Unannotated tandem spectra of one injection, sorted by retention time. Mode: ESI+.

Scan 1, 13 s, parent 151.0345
#ProductMz Int.
82.014 21.3
83.016 3.5
86.993 100.0
87.994 14.8
88.991 11.2
96.988 32.6
97.987 4.8
98.983 2.3
100.024 13.0
105.003 43.4
106.004 4.9
107.000 6.1
110.008 39.8
111.010 7.2
112.006 4.3
118.035 5.7
123.012 7.0
124.994 3.5
125.992 2.2
128.018 44.5
129.022 6.7
130.016 4.7
142.985 2.5
146.029 7.3
147.029 3.0

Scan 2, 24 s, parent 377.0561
#ProductMz Int.
113.008 6.1
131.018 11.5
141.003 10.2
149.028 6.2
159.013 17.3
160.013 3.4
169.008 3.8
177.023 15.2
195.014 12.3
197.028 6.6
213.024 20.4
214.026 4.6
215.037 7.0
223.008 20.9
224.009 4.7
225.009 3.8
231.034 17.1
232.035 3.8
233.046 5.3
241.018 74.6
242.020 12.6
243.019 10.7
259.029 100.0
260.031 18.6
261.028 16.0
277.039 47.8
278.041 11.7
279.037 8.1

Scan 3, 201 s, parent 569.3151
#ProductMz Int.
222.880 3.1
569.314 100.0

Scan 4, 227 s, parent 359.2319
#ProductMz Int.
196.103 4.3
219.135 4.7
224.155 5.2
228.137 5.0
237.144 13.5
246.146 3.6
248.144 4.2
259.139 4.9
267.165 3.7
270.168 3.5
314.203 4.8
318.711 3.3
323.209 3.6
332.216 7.1
332.722 13.4
333.219 3.9
341.222 26.7
350.228 66.6
350.730 20.8
351.227 7.6
359.232 100.0

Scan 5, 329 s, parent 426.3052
#ProductMz Int.
80.947 6.1
89.060 2.4
171.136 100.0
172.139 12.9
237.115 2.4

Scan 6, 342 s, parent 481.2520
#ProductMz Int.
80.946 7.8
191.028 5.2
237.106 10.7
295.147 5.1
323.084 18.4
339.250 8.7
401.286 100.0
402.285 17.0
481.254 65.6

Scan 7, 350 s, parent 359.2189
#ProductMz Int.
82.944 10.8
342.199 33.3
343.206 16.4
359.223 100.0

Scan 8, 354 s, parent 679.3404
#ProductMz Int.
125.000 28.8
133.090 6.2
169.027 15.1
257.076 7.9
306.766 4.5
363.136 6.5
389.172 6.3
539.249 5.7
577.394 35.4
578.401 6.5
679.344 100.0

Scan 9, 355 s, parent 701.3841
#ProductMz Int.
181.086 1.2
209.075 1.3
499.190 2.0
515.357 1.2
543.219 2.1
559.379 8.6
595.325 1.4
621.419 40.4
622.423 12.1
623.428 3.8
624.429 1.2
644.008 1.5
681.419 2.1
683.373 9.1
684.392 2.8
701.387 100.0

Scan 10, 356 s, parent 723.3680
#ProductMz Int.
124.998 8.7
133.084 3.1
169.024 7.2
179.102 2.7
213.050 3.3
256.821 3.3
257.077 3.5
366.716 2.9
621.418 16.9
622.428 4.4
723.368 100.0

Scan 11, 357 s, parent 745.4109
#ProductMz Int.
256.820 3.2
306.758 1.6
314.122 2.0
367.112 1.8
370.742 1.7
372.744 2.8
374.732 2.9
383.186 1.6
425.736 1.6
428.698 2.6
587.243 2.4
603.409 5.8
604.410 2.3
665.448 21.3
666.435 3.8
667.447 2.8
727.397 5.7
728.412 4.0
745.413 100.0

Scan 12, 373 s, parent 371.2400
#ProductMz Int.
80.948 9.9
109.063 6.1
111.082 5.2
123.041 9.4
123.079 6.2
196.864 5.8
356.210 24.6
357.216 10.0
371.239 100.0

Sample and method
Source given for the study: fish gut microbiome
Instrument: maXis
Study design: Gut microbiome cultures from fish were grown with seaweed and sampled at different times. The design compares early and late time points within experiments E3, E5 and E6, with extraction and resuspension blanks and a standard mix.
Sample: method: maXis LC-MS/MS; material: gut microbiome culture with seaweed
Dataset: Seaweed Digestion Cultures
MassIVE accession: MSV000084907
